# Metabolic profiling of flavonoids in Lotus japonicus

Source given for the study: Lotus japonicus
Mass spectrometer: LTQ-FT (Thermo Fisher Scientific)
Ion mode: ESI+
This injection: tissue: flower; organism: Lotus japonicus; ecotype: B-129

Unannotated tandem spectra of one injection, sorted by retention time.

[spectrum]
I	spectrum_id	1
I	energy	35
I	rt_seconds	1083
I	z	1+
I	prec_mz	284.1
#mass|int
122.1|9
137.4|7
166.2|10
184.6|7
185.2|100
201.8|25
202.8|16
203.6|10
205.4|7
218.1|8
233.4|58
234.7|9
238.9|42
257.2|18
265.3|25
266.4|8
267.2|17
274.2|11

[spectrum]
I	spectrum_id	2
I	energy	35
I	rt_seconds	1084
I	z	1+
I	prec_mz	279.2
#mass|int
180.2|5
262.1|100
263.2|8

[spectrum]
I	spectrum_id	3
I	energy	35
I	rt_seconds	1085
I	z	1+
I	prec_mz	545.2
#mass|int
284.2|100

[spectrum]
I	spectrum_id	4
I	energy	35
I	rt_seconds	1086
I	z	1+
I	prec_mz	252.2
#mass|int
175.1|7
207.1|100
208.2|8
233.1|5

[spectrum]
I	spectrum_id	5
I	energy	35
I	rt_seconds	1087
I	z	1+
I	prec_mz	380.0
#mass|int
310.0|22
310.9|42
312.0|100
313.0|12

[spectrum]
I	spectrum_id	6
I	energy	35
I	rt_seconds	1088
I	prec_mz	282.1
#mass|int
120.1|19
182.3|11
185.0|6
195.2|17
201.0|17
230.9|43
231.8|100
232.7|14
233.8|6
239.9|6
250.1|5
264.1|17
265.1|9

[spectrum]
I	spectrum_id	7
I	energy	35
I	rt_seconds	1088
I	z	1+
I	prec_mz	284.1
#mass|int
151.1|14
166.3|16
185.1|100
186.2|12
195.1|19
196.3|41
201.8|60
203.1|13
214.5|15
231.3|12
233.1|19
234.2|33
235.2|34
235.9|20
239.0|28
255.5|18
265.3|71
267.2|27

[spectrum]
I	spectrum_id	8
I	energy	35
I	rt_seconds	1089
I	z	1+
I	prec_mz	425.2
#mass|int
166.1|100
293.9|6

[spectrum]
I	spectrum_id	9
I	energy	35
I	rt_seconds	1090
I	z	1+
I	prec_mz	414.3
#mass|int
166.1|23
173.0|7
249.1|100

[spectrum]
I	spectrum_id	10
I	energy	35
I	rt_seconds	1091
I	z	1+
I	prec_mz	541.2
#mass|int
282.1|100
409.3|46
410.2|39
411.1|5

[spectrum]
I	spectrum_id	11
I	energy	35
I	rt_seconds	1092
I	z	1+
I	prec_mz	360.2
#mass|int
166.1|7
195.1|100
196.1|6

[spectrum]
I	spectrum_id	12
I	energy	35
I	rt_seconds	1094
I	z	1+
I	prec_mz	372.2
#mass|int
120.1|21
166.1|100
167.1|5
207.1|11

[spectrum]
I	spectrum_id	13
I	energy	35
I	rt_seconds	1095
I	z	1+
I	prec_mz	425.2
#mass|int
166.0|100

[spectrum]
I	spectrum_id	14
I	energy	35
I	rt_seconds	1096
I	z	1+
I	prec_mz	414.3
#mass|int
166.1|23
173.1|8
249.0|100

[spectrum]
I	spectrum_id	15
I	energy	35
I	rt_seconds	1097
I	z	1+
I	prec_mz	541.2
#mass|int
282.1|100
409.4|5

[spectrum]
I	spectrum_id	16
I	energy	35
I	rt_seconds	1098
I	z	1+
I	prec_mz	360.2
#mass|int
166.1|7
195.1|100
196.2|5

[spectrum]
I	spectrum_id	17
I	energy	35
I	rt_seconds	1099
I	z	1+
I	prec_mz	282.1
#mass|int
133.1|6
178.9|5
184.1|8
185.2|58
186.1|9
191.1|12
195.2|57
196.9|14
201.1|100
213.1|5
232.4|31
233.1|11
236.3|7
237.3|8
239.2|6
240.9|11
247.2|7
252.2|5

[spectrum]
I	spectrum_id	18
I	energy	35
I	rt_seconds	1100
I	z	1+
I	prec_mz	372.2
#mass|int
120.1|18
166.1|100
167.1|6
207.0|10

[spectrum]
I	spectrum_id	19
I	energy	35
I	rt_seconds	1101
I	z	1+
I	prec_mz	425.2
#mass|int
166.1|100

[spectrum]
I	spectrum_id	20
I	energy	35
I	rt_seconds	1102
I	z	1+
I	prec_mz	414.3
#mass|int
166.1|20
173.0|7
249.1|100

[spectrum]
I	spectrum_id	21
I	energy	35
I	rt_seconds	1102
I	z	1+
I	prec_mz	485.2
#mass|int
158.1|100
166.1|7
319.4|5
320.1|16
442.9|11
444.0|18

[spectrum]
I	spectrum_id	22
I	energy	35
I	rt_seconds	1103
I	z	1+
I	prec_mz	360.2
#mass|int
166.1|7
195.1|100
196.0|5

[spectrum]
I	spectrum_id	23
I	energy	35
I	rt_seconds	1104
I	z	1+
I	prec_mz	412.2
#mass|int
166.2|24
247.1|56
281.2|32
282.1|35
282.9|30
298.0|37
301.2|19
312.4|8
314.0|16
331.0|8
343.0|19
344.0|100
365.0|21
367.2|12
369.8|14
393.3|10
394.1|20
395.2|14

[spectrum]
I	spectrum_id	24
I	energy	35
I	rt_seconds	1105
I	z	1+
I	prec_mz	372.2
#mass|int
120.1|19
166.1|100
167.1|4
207.0|9

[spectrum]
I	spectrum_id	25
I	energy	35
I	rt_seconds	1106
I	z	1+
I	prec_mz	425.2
#mass|int
166.0|100

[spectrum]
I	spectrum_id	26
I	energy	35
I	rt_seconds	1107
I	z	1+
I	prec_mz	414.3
#mass|int
166.1|22
173.1|7
249.1|100

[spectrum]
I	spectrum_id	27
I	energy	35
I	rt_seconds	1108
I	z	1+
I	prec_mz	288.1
#mass|int
199.0|100
200.1|9
270.2|18
270.9|78
271.9|10

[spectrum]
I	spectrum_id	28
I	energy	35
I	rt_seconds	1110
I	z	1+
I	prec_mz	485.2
#mass|int
158.1|100
159.2|5
166.1|6
320.1|17
443.0|16
444.0|19

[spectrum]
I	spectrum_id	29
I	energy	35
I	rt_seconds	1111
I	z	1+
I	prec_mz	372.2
#mass|int
120.1|18
166.1|100
167.1|6
207.1|11

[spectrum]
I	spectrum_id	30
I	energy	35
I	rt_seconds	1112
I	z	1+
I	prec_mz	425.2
#mass|int
166.1|100

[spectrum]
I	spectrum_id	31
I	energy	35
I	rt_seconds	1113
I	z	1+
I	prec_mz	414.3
#mass|int
166.1|24
173.0|7
249.0|100

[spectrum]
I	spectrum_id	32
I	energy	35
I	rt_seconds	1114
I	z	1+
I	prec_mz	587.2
#mass|int
166.1|100
167.2|18
260.1|34
326.1|11
327.0|10
328.2|14
420.0|10
421.2|23
422.1|47
423.0|10
424.9|20
490.3|9
497.7|9
504.1|9
534.9|14
555.6|11
570.1|13
571.5|18

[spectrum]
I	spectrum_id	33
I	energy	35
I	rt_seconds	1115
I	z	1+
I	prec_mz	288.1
#mass|int
199.0|100
200.0|10
270.2|28
270.9|74
272.0|6

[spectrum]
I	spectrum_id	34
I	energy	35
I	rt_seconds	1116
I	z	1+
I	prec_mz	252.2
#mass|int
175.0|6
207.0|100
208.2|12
243.7|12

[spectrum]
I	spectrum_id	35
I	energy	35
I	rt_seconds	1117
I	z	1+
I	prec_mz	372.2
#mass|int
120.1|21
166.1|100
167.1|7
207.1|11
326.0|5

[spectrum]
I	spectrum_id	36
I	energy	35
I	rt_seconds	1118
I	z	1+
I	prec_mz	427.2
#mass|int
166.1|100

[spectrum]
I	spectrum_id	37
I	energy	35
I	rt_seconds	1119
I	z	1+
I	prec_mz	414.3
#mass|int
166.1|23
173.1|8
249.0|100

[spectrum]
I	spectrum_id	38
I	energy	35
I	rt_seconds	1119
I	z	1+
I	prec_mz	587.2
#mass|int
166.0|100
242.3|5
260.2|27
325.1|8
327.3|14
328.3|18
344.0|8
374.0|6
422.0|30
424.5|6
455.1|15
455.9|34
496.4|8
537.4|14
555.4|14
569.7|11
570.4|12
571.3|23

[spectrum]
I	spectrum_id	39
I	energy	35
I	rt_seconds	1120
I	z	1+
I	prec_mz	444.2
#mass|int
279.0|5
282.1|100
283.2|12
347.1|20
361.2|8
363.1|26
426.4|5
427.2|4

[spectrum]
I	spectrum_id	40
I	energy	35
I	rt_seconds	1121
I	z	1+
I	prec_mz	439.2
#mass|int
242.2|4
260.1|100
281.3|5
325.0|26
349.0|5
421.4|16
422.1|86

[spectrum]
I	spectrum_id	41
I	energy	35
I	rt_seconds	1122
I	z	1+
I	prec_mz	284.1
#mass|int
137.0|20
177.2|42
185.1|77
195.1|34
201.9|44
215.0|34
220.7|23
224.7|21
230.7|37
233.4|98
235.6|25
239.1|100
240.2|64
241.9|28
263.6|20
265.2|40
267.2|42
275.0|36

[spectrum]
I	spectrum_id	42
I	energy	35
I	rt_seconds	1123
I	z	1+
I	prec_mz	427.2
#mass|int
166.1|100

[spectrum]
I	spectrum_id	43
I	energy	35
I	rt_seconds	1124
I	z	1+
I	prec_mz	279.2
#mass|int
100.1|5
262.0|100
263.1|8

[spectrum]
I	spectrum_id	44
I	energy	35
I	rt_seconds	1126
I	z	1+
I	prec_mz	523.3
#mass|int
166.1|4
261.3|12
262.0|100
324.8|7
360.5|10
391.8|4
423.0|9
423.8|46

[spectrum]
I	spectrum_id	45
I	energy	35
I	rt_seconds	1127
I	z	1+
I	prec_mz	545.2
#mass|int
284.2|100

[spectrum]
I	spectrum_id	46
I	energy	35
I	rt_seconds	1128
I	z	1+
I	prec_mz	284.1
#mass|int
129.2|24
132.9|20
147.2|12
150.6|15
152.2|10
177.2|11
185.1|76
201.5|25
211.7|16
223.2|13
233.2|78
234.2|58
237.2|19
239.1|30
259.8|13
266.2|45
266.9|100
275.6|38

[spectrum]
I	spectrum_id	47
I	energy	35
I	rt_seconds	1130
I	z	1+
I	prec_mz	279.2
#mass|int
230.7|10
231.6|6
262.0|100
263.1|7

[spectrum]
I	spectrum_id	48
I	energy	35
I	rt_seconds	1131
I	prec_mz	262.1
#mass|int
98.1|15
100.0|20
124.0|18
126.2|6
140.1|5
141.4|5
142.1|100
143.1|6
144.0|6
162.0|6
184.1|12
200.1|8
218.1|42
244.2|16

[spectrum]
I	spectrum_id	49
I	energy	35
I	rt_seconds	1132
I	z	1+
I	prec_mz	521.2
#mass|int
259.4|9
260.0|64
262.0|100
324.9|24
358.6|14
391.7|5
421.2|13
421.9|38
422.9|11
423.9|40

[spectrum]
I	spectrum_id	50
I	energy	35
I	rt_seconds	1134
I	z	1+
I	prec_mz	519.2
#mass|int
163.0|5
259.3|13
260.0|100
325.0|23
356.8|9
421.4|47
422.1|27

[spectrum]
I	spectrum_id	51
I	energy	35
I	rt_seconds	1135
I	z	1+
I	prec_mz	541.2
#mass|int
282.1|100
408.7|5
409.8|22
410.7|7

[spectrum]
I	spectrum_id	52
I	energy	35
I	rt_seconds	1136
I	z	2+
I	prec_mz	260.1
#mass|int
85.0|6
97.0|5
98.1|6
122.1|52
123.1|5
125.9|7
127.0|6
140.0|100
141.2|6
144.1|11
145.1|11
162.9|10
164.1|5
182.1|9
224.1|9
242.1|25

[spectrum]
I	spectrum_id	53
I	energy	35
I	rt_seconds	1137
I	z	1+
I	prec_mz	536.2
#mass|int
260.1|23
273.1|26
277.2|59
281.3|27
346.0|26
373.6|20
374.2|62
375.1|18
404.4|20
405.1|100
406.0|17
407.1|23
419.6|19
439.6|26
500.4|18
517.2|28
518.4|27
519.2|25

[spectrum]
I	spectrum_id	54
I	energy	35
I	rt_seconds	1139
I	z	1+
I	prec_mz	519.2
#mass|int
259.4|13
260.0|100
324.9|22
356.5|8
421.0|14
421.8|57

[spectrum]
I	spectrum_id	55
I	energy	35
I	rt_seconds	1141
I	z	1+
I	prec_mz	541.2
#mass|int
282.1|100
409.7|5

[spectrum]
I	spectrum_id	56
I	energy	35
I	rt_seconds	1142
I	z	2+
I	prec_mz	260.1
#mass|int
85.1|10
97.0|8
98.0|4
122.0|45
123.2|4
126.1|7
127.1|9
140.0|100
141.0|5
144.1|14
145.0|9
162.1|6
162.9|8
164.2|7
182.0|9
212.1|4
224.2|11
242.1|23

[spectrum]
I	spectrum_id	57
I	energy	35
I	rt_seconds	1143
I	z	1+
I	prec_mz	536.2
#mass|int
277.2|47
373.7|40
388.3|34
396.0|31
405.3|100
406.2|50
407.1|31
416.0|28
432.9|32
438.1|57
440.0|71
447.4|35
476.5|28
479.6|30
492.8|28
516.7|57
517.8|50
518.8|49

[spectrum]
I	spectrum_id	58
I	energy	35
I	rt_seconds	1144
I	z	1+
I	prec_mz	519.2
#mass|int
162.9|4
259.3|8
260.0|100
324.9|19
356.6|8
421.0|9
421.7|57

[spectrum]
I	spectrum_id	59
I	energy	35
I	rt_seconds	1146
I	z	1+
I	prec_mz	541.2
#mass|int
282.1|100

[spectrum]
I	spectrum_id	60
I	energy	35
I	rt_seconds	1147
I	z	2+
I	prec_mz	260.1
#mass|int
85.0|6
97.0|6
98.0|5
122.1|52
123.1|4
126.1|7
127.0|6
140.1|100
141.0|5
144.1|12
145.0|15
162.1|6
163.0|8
164.1|4
182.1|10
224.1|10
242.1|27
